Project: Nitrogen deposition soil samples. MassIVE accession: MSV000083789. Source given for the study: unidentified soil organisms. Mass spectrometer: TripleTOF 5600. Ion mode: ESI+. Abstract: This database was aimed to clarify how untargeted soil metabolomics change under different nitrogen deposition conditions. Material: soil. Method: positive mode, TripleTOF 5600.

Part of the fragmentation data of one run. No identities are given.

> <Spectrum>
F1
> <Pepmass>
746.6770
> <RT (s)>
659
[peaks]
285.2417 0.054
339.2888 0.050
355.2977 0.043
384.3258 0.365
401.3522 0.324
549.4858 0.082
665.5955 1.000
683.6038 0.200
693.6303 0.041
701.6205 0.472

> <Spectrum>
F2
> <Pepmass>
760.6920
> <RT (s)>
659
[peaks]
384.3247 0.318
401.3494 0.296
665.5957 1.000
683.5643 0.026
683.6050 0.159
701.6136 0.470
715.6555 0.025
760.6912 0.132

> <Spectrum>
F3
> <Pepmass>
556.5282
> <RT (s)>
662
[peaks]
60.0462 0.059
95.0868 0.024
254.2853 0.032
256.2642 0.048
264.2662 0.094
265.2524 0.048
266.2869 0.049
282.2793 0.161
284.2933 0.060
297.2435 0.048
299.2554 0.048
300.2867 0.153
318.2992 0.081
520.5038 0.144
520.5342 0.052
521.4539 0.059
538.5130 1.000
556.5261 0.646

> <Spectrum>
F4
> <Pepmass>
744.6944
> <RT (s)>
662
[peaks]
337.2599 0.053
384.3253 0.198
386.3394 0.396
401.3495 0.163
403.3572 0.063
403.3702 0.129
665.4481 0.034
665.4858 0.083
667.5752 0.049
667.6132 1.000
668.6345 0.036
681.6230 0.041
685.6145 0.473
685.6617 0.038
699.5895 0.070
699.6459 0.049
726.5631 0.035
744.6860 0.272

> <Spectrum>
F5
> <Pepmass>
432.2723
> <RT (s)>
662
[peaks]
45.0345 0.025
46.0693 0.198
60.0822 1.000
83.0864 0.033
89.0619 0.104
105.0714 0.056
119.0861 0.437
133.0835 0.063
135.0793 0.170
177.1086 0.049
415.2678 0.224
432.2669 0.684

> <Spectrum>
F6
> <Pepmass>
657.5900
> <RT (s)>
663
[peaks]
105.0714 0.068
117.0704 0.023
131.0859 0.024
358.2961 0.065
358.3145 0.401
359.3076 0.040
375.3373 0.143
375.3555 0.061
384.3247 0.284
401.3567 0.179
401.3697 0.042
639.4786 0.080
639.5757 1.000
639.6084 0.222
657.5903 0.346

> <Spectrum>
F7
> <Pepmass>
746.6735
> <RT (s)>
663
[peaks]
285.2433 0.089
339.2913 0.110
355.2985 0.035
384.3254 0.365
386.3451 0.035
401.3523 0.278
549.4875 0.206
665.5964 1.000
666.6180 0.028
669.6279 0.041
683.6075 0.216
701.6193 0.528
746.6754 0.091

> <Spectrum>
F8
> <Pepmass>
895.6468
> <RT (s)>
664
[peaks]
116.9714 0.045
134.9760 0.064
195.0359 1.000
381.3725 0.081
381.3944 0.081
383.4085 0.108
384.3192 0.054
384.3364 0.054
401.3612 0.248
665.5688 0.036
665.5988 0.426
674.6767 0.143
683.5861 0.108
683.6155 0.108
701.5953 0.109
701.6216 0.564
710.5861 0.257
895.6414 0.082

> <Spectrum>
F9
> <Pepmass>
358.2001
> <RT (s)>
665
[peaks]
46.0687 0.917
80.0516 1.000
91.0595 0.044
152.0620 0.227
341.0903 0.255

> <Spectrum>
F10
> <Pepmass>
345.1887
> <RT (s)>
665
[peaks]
83.0482 0.045
101.0636 0.049
111.0427 0.086
155.0690 0.143
173.0811 0.108
345.1846 1.000

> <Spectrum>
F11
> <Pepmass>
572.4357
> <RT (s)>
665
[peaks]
83.0826 0.097
85.1070 0.033
89.0617 0.332
99.1164 0.035
133.0880 0.528
267.2861 0.231
295.2751 0.243
536.5325 0.246
554.5245 1.000
554.5709 0.500
555.3973 0.250
555.4257 0.333
555.5129 0.250

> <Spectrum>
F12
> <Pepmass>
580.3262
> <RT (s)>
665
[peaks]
46.0695 0.240
85.1025 0.073
225.2132 0.029
262.2520 0.271
264.2669 0.128
266.2814 0.224
276.2672 0.522
278.2833 0.669
286.2706 0.133
290.2832 0.301
290.2964 0.067
296.2844 0.101
308.3097 0.104
544.5025 0.298
562.4672 0.093
562.4981 0.603
562.5374 1.000
563.5917 0.140

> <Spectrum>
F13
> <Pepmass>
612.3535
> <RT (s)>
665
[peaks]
73.0473 0.166
107.0496 0.270
133.0665 0.204
147.0832 0.297
163.0752 0.248
181.0916 0.159
221.0833 0.163
223.1291 0.227
266.9980 0.193
281.0491 0.241
355.0680 0.572
356.0698 0.559
357.0677 1.000
401.9917 0.203
402.9913 0.272
577.5235 0.366
594.5648 0.330
612.3583 0.188

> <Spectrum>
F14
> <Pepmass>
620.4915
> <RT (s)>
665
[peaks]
81.0730 0.042
97.1031 0.023
124.0064 0.112
252.2656 0.092
334.2406 0.850
352.2494 0.514
352.2744 0.058
584.4583 0.112
584.4785 0.327
602.4783 0.833
620.4844 1.000

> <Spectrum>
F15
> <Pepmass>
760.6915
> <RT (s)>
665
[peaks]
355.3053 0.025
384.3267 0.370
401.3499 0.302
563.5196 0.021
665.5954 1.000
683.5833 0.069
683.6144 0.132
701.6078 0.493
739.5509 0.024
760.6905 0.100

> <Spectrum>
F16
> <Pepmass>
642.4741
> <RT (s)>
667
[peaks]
95.0876 0.017
104.9565 0.013
195.0317 0.012
275.2332 0.007
276.2311 0.044
308.2530 0.027
339.1947 0.028
356.2174 0.050
360.3269 0.145
374.2336 0.068
398.2222 0.044
542.4816 0.041
544.5104 0.087
563.4510 0.078
563.4782 0.109
624.4628 0.229
642.4693 1.000

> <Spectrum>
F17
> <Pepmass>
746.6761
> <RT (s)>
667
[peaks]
355.2968 0.052
367.2989 0.026
384.3260 0.461
401.3517 0.351
665.5941 1.000
666.5732 0.028
669.6199 0.027
683.6007 0.193
701.6153 0.465
746.6697 0.050

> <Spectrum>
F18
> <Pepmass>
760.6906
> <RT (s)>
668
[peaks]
355.3069 0.021
384.3255 0.346
401.3531 0.314
665.5958 1.000
683.6060 0.195
701.6128 0.527
701.6596 0.034
702.6138 0.029
760.6912 0.109

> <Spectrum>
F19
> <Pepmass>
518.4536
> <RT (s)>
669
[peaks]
80.0493 0.006
149.0250 0.026
264.2746 0.122
518.4573 1.000

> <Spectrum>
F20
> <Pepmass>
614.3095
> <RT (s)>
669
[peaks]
69.0717 0.064
80.0510 0.752
85.1038 0.094
107.0525 0.079
113.0657 0.109
217.2025 0.075
223.0743 0.382
227.2027 0.154
281.0556 0.086
341.3167 0.189
358.0771 0.194
359.0653 0.145
409.3785 0.104
409.3971 0.155
535.4113 0.178
535.4341 0.178
579.5043 0.308
596.5787 1.000

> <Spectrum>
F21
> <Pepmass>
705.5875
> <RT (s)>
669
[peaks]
117.0670 0.049
131.0891 0.104
385.3289 0.134
386.3285 0.089
386.3494 0.358
388.3448 0.403
402.3587 0.183
404.3657 0.046
405.3746 0.046
564.5416 0.216
620.5142 0.227
667.6035 0.411
669.5877 0.236
669.6205 0.707
670.6212 1.000
670.6526 0.177
688.5972 0.239
688.6453 0.239

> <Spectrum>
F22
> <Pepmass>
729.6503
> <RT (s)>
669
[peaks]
384.3145 0.122
384.3305 0.299
385.3362 0.073
387.3376 0.086
387.3600 0.092
401.3538 0.243
402.3558 0.131
429.3731 0.116
666.5862 0.168
666.6027 0.192
667.6207 0.305
684.6216 0.098
693.6282 1.000
694.6370 0.123
705.6234 0.240
705.6725 0.116
711.6354 0.390
711.6771 0.067

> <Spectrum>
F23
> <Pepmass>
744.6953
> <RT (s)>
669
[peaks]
105.0721 0.024
355.3001 0.087
384.3284 0.290
386.3349 0.286
386.3699 0.032
401.3512 0.156
401.3680 0.044
403.3647 0.144
412.3605 0.024
564.5261 0.033
667.5511 0.024
667.6083 1.000
681.6284 0.021
685.6191 0.366
727.6810 0.032
744.7057 0.038

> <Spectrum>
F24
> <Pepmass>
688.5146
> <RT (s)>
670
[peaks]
105.0702 0.031
164.0928 0.224
333.2899 0.063
372.3215 0.044
386.3548 0.030
387.3366 0.254
387.3674 0.045
388.3520 0.135
401.3394 0.076
405.3924 0.123
559.5068 0.090
559.5285 0.036
603.5411 0.056
652.5964 0.058
653.5891 0.117
670.5958 0.277
671.6404 0.020
688.5131 1.000

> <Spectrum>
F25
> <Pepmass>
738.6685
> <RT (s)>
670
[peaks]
411.3600 0.058
425.3687 0.133
549.4523 0.067
549.4797 0.256
549.5056 0.042
643.6017 0.045
647.6346 0.319
665.6191 0.042
665.6564 0.088
675.6662 0.065
675.6913 0.056
679.6182 0.047
693.7027 0.052
703.6450 0.052
720.6352 0.115
721.6458 0.249
724.5997 1.000
738.6739 0.233

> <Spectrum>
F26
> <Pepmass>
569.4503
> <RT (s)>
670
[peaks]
122.0989 0.012
163.0774 0.017
181.0875 0.020
223.1261 0.012
239.2532 0.017
253.2654 0.059
264.2687 0.051
265.2649 0.076
266.2788 0.036
267.2883 0.022
278.2863 0.071
279.2862 0.084
326.2693 0.015
533.4877 0.028
533.5144 0.104
551.5140 0.231
552.5112 0.039
569.4570 1.000

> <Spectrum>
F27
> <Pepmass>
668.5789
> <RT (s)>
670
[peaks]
107.0942 0.033
277.2165 0.064
294.2519 0.024
384.3222 0.086
385.3295 0.083
385.3404 0.034
385.4102 0.041
386.3369 0.083
387.3423 0.138
401.3578 0.021
402.3528 0.035
403.3524 0.042
512.4285 0.056
569.5056 0.025
632.5720 0.093
650.5697 1.000
650.6498 0.215
651.5416 0.067

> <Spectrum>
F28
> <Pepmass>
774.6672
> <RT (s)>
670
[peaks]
74.0975 0.074
384.3228 0.052
401.3498 0.059
464.3780 0.020
534.4302 0.016
665.5991 0.163
667.5945 0.022
667.6247 0.015
683.5979 0.057
693.6193 0.062
697.6671 0.016
701.6110 0.113
701.6421 0.032
711.6462 0.025
729.6597 0.036
739.5768 0.022
757.6321 0.020
774.6728 1.000

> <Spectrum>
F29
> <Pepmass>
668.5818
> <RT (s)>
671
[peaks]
105.0712 0.039
121.0694 0.059
276.2173 0.054
312.2527 0.038
335.2508 0.040
342.0334 0.030
382.3826 0.032
384.3192 0.032
385.4046 0.032
386.3452 0.074
387.3445 0.085
401.3460 0.081
403.3722 0.076
632.5503 0.081
650.5660 1.000
650.5988 0.180
650.6253 0.062
668.5872 0.737

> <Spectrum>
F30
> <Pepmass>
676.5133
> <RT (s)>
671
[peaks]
136.0604 0.202
217.1234 0.012
283.2669 0.013
359.3094 0.033
385.3325 0.023
591.5297 0.010
597.5653 0.038
641.5463 0.079
641.5922 0.183
650.5613 0.050
659.5663 0.020
676.5109 1.000

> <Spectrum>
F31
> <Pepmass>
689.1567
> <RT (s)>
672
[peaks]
164.0903 0.205
208.0298 0.308
221.0857 0.238
223.0859 0.239
341.0271 0.493
342.0242 0.494
343.0107 0.445
343.0259 0.495
344.0189 0.495
356.0714 0.302
357.0663 0.303
406.3663 0.431
431.1030 0.665
432.0823 0.333
432.0984 0.333
433.0842 1.000
434.0892 0.223
569.4365 0.510

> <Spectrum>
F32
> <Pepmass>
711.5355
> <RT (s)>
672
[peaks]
309.2592 0.010
381.3775 0.022
382.3821 0.029
384.3923 0.008
384.4012 0.011
410.4052 0.011
412.3575 0.017
522.4876 0.013
630.6373 0.011
648.6440 0.321
665.6198 0.014
665.6472 0.011
666.6512 0.140
675.6590 0.016
676.5906 0.033
693.6068 0.024
693.6514 0.033
711.5360 1.000

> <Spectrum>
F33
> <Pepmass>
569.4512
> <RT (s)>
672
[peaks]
81.0698 0.032
163.0763 0.045
265.2753 0.172
267.2816 0.077
278.2766 0.117
279.2835 0.078
505.5386 0.053
521.5098 0.134
551.5307 0.616
569.4487 1.000

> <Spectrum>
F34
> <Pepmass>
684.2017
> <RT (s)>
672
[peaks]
73.0487 0.070
147.0659 0.089
207.0330 0.109
221.0836 0.153
266.9988 0.118
281.0512 0.104
295.1036 0.060
324.9881 0.045
341.0176 0.677
355.0687 0.349
359.0322 0.020
400.9858 0.094
429.0885 0.701
474.9966 0.022
489.0377 0.021
563.0887 0.025
666.5951 0.020
684.2003 1.000

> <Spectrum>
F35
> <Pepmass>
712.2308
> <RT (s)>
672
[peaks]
46.0727 0.116
147.0712 0.117
207.0226 0.154
207.0409 0.123
267.0031 0.508
324.9822 0.271
341.0210 0.867
381.3834 0.293
383.3927 0.294
400.9787 0.129
400.9968 0.172
439.3491 0.180
523.4691 0.221
649.6592 0.164
666.6478 0.222
667.6584 0.222
694.6291 0.396
712.2354 1.000

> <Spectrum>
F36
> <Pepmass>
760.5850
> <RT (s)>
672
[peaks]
184.0747 0.064
299.2576 0.021
339.2906 0.024
367.3093 0.021
384.3239 0.332
401.3515 0.337
563.5037 0.028
665.5955 1.000
683.6043 0.218
701.6166 0.609
760.5812 0.104

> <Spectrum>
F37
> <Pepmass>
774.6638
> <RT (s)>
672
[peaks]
74.0981 0.087
355.3022 0.031
384.3271 0.153
401.3460 0.078
401.3616 0.059
401.3974 0.016
534.4085 0.019
534.4330 0.025
643.5803 0.027
665.5934 0.337
683.6097 0.155
693.6266 0.082
701.6149 0.171
701.6533 0.036
706.5499 0.022
711.6324 0.076
760.6559 0.082
774.6717 1.000

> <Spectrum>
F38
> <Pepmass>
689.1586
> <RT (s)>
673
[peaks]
73.0472 0.026
164.0928 0.032
195.0341 0.025
210.0421 0.023
223.0833 0.036
342.0273 0.052
343.0133 0.030
344.0211 0.063
345.0125 0.033
356.0523 0.030
358.0659 0.053
360.0493 0.027
431.0915 0.058
432.0835 0.079
433.0779 0.035
434.0912 0.023
604.5352 0.044
689.1556 1.000

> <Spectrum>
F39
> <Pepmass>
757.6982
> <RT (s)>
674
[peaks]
259.2387 0.080
260.2437 0.055
276.2685 0.157
277.2691 0.160
281.0577 0.078
294.2812 0.034
300.2881 0.032
429.0795 0.035
503.0824 0.051
558.5328 0.074
559.5020 0.034
559.5278 0.260
561.5389 0.074
576.5032 0.068
577.5360 0.425
721.6576 0.030
739.5903 1.000
757.7049 0.086

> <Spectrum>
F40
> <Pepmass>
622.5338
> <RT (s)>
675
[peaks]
318.2838 0.281
325.2733 0.315
336.2358 0.118
337.2721 0.257
339.2919 0.258
354.2451 0.143
360.3287 0.177
563.4495 0.277
586.4433 0.226
587.4681 0.198
587.5156 0.381
587.5349 0.268
604.4878 0.344
604.5416 0.172
604.5978 0.129
605.5161 0.158
605.5668 0.559
622.5266 1.000

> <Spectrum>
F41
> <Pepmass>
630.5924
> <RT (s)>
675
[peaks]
89.0607 0.023
105.0710 0.165
133.0845 0.032
177.1061 0.027
287.2640 0.035
301.2174 0.024
330.2743 0.025
358.3095 0.875
375.3370 0.361
386.3365 0.061
386.3572 0.027
595.5098 0.034
612.4189 0.051
613.4507 0.094
613.5612 1.000
622.4163 0.034

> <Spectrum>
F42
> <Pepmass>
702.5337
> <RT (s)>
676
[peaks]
105.0703 0.033
131.0851 0.021
355.3010 0.037
356.3037 0.033
384.3271 0.327
385.3308 0.306
386.3422 0.205
401.3537 0.241
402.3569 0.241
403.3692 0.097
639.5856 0.031
666.6004 1.000
667.6133 0.519
684.6110 0.153
685.6208 0.213
702.5298 0.039

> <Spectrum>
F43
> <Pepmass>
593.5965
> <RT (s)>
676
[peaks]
86.0594 0.030
100.1111 0.256
276.2728 0.293
286.2613 0.163
290.2819 0.599
291.2837 0.109
334.2433 0.264
338.3479 0.236
343.2604 0.415
352.2353 0.180
352.2538 0.180
355.3702 0.060
539.5038 0.409
557.5285 0.227
575.5291 0.615
576.5359 1.000

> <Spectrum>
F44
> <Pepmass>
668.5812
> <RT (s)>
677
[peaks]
95.0864 0.038
123.0768 0.026
294.2466 0.027
312.2516 0.034
385.3278 0.031
386.3446 0.099
387.3318 0.034
387.3541 0.038
397.2923 0.031
404.3727 0.074
496.4363 0.043
498.4205 0.104
532.4478 0.040
632.5587 0.049
650.5705 1.000
650.6597 0.109
651.5463 0.110
668.5812 0.752

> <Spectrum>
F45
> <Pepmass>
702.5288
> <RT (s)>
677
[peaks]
105.0697 0.044
131.0834 0.023
355.2986 0.052
356.3051 0.039
367.3008 0.025
368.3023 0.020
384.3255 0.375
385.3286 0.371
386.3416 0.273
401.3525 0.268
402.3535 0.260
403.3700 0.135
639.5741 0.043
666.5977 1.000
667.6114 0.717
684.6110 0.165
685.6216 0.253
702.5281 0.029

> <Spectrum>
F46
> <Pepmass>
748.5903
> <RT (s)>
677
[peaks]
184.0737 0.063
355.2899 0.062
356.3022 0.062
384.3191 0.164
384.3357 0.053
385.3291 0.349
386.3356 0.223
386.3554 0.109
401.2770 0.048
401.3502 0.105
402.3617 0.212
551.5167 0.063
666.5974 0.247
667.6055 1.000
669.6244 0.078
685.6192 0.211
702.6360 0.128
703.6140 0.436

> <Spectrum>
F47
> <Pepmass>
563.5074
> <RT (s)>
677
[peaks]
94.0648 0.020
135.1194 0.036
173.0781 0.095
174.0806 0.034
255.1647 0.083
265.2588 0.025
276.2305 0.278
282.2764 0.087
318.2798 0.180
342.3294 0.019
345.1471 0.086
360.3246 0.303
360.3535 0.029
381.2846 0.076
545.4995 0.024
546.2437 0.091
546.2648 0.097
563.5117 1.000

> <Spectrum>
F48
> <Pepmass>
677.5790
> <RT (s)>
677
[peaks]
89.0601 0.078
136.0614 0.725
137.0703 0.195
151.0602 0.051
271.2259 0.069
385.3167 0.163
407.3629 0.084
536.4898 0.145
536.5165 0.217
549.4719 0.097
592.5273 0.455
642.5660 0.105
642.5977 0.237
660.4503 0.321
660.5829 0.241
677.5752 1.000

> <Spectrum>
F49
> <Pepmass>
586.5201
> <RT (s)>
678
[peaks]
85.1027 0.021
89.0574 0.096
97.1010 0.035
107.0515 0.021
133.0874 0.088
145.0694 0.031
155.1735 0.038
163.0754 0.036
177.1133 0.034
195.0341 0.035
243.2259 0.032
295.2629 0.035
300.2666 0.061
551.5262 0.048
568.5547 0.344
569.3926 0.024
569.4240 0.175
586.5121 1.000

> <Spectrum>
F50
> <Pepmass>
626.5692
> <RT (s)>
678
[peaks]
74.0982 0.090
85.1040 0.048
117.0889 0.114
131.1099 0.080
133.0627 0.081
163.0730 0.045
210.2192 0.203
228.2350 0.317
307.3060 0.061
325.3156 0.189
454.4240 0.149
482.4476 1.000
482.4712 0.423
608.4333 0.519
608.5419 0.734
608.5808 0.950
609.4911 0.173
626.5614 0.876

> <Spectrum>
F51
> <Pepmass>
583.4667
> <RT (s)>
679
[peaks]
95.0852 0.027
121.1051 0.031
195.0363 0.037
264.2659 0.149
278.2732 0.062
279.2926 0.031
306.3135 0.065
306.3352 0.033
519.5221 0.111
519.5387 0.060
520.5071 0.132
538.5125 0.043
547.5095 0.026
547.5262 0.061
564.5397 0.089
565.5370 1.000
566.5590 0.031
583.4647 0.344

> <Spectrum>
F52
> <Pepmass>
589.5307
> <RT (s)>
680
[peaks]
80.0508 0.297
129.0538 0.018
155.0752 0.020
181.0734 0.085
308.2968 0.599
325.3030 0.229
335.2495 0.029
353.2624 0.090
373.1736 0.031
373.1905 0.107
395.1821 0.095
404.2109 0.064
548.5460 0.279
573.2847 0.304
573.3070 0.152
589.5374 1.000

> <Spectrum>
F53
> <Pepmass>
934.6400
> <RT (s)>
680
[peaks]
127.0391 0.037
137.1367 0.072
145.0518 0.037
251.2338 0.034
325.2760 0.154
395.1791 0.075
395.2769 0.343
395.3025 0.048
413.2881 1.000
575.5043 0.057
737.5046 0.026
737.5521 0.116
737.5814 0.032
755.5901 0.052
917.4516 0.043
917.6708 0.057
934.6498 0.370

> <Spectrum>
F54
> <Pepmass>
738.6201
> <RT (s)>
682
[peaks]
95.0872 0.012
150.0791 0.046
549.4706 0.043
549.4948 0.145
549.5231 0.029
647.6214 0.063
647.6467 0.079
647.6651 0.032
665.6413 0.085
665.6753 0.032
675.6923 0.032
676.5021 0.032
738.6100 1.000

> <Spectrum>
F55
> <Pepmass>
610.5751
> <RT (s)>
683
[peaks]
221.0810 0.153
222.0833 0.130
266.9993 0.285
268.0019 0.100
281.0514 0.200
282.0477 0.160
320.3286 0.114
338.3462 0.112
339.2873 0.156
355.0657 0.566
356.0689 0.380
400.9858 0.106
401.9808 0.096
574.5362 0.140
575.4713 0.095
575.4932 0.254
592.5641 1.000
610.5687 0.740

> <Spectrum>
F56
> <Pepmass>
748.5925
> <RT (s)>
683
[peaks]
299.2560 0.054
327.2888 0.030
356.3016 0.030
384.3284 0.107
385.3283 0.152
386.3319 0.137
401.3538 0.073
402.3552 0.118
403.3546 0.085
551.5033 0.117
578.5115 0.033
666.5955 0.065
666.6323 0.027
667.5986 1.000
685.6095 0.190
695.6308 0.040
702.6313 0.074
703.6215 0.448

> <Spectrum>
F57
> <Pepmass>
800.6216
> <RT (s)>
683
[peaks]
184.0728 0.057
339.2879 0.118
355.2903 0.030
384.3267 0.153
401.3392 0.105
401.3559 0.097
401.3741 0.032
425.3300 0.025
523.4586 0.074
603.5193 0.069
603.5402 0.108
603.5716 0.040
621.5362 0.060
665.5978 1.000
683.6274 0.116
701.6138 0.138
701.6415 0.059
723.6534 0.054

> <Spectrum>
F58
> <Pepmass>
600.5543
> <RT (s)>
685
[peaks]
60.0458 0.117
95.0817 0.034
264.2675 0.151
265.2577 0.189
282.2759 0.544
296.2939 0.060
300.2859 0.312
372.3060 0.090
383.3152 0.239
564.5282 0.166
564.5642 0.167
582.5367 1.000
582.5770 0.112
600.5552 0.539

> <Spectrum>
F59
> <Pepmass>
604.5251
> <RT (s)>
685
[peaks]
87.0455 0.154
121.0618 0.066
163.0759 0.063
177.1274 0.502
178.1260 0.018
207.1007 0.431
214.2525 0.044
219.1359 0.108
263.1656 0.677
475.1961 0.058
475.2365 0.108
531.2745 0.015
531.3038 0.076
582.5576 0.032
587.5455 0.032
604.5200 1.000

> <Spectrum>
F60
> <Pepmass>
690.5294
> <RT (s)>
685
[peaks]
133.0938 0.021
135.1195 0.005
150.0765 0.173
381.3691 0.026
690.5219 1.000
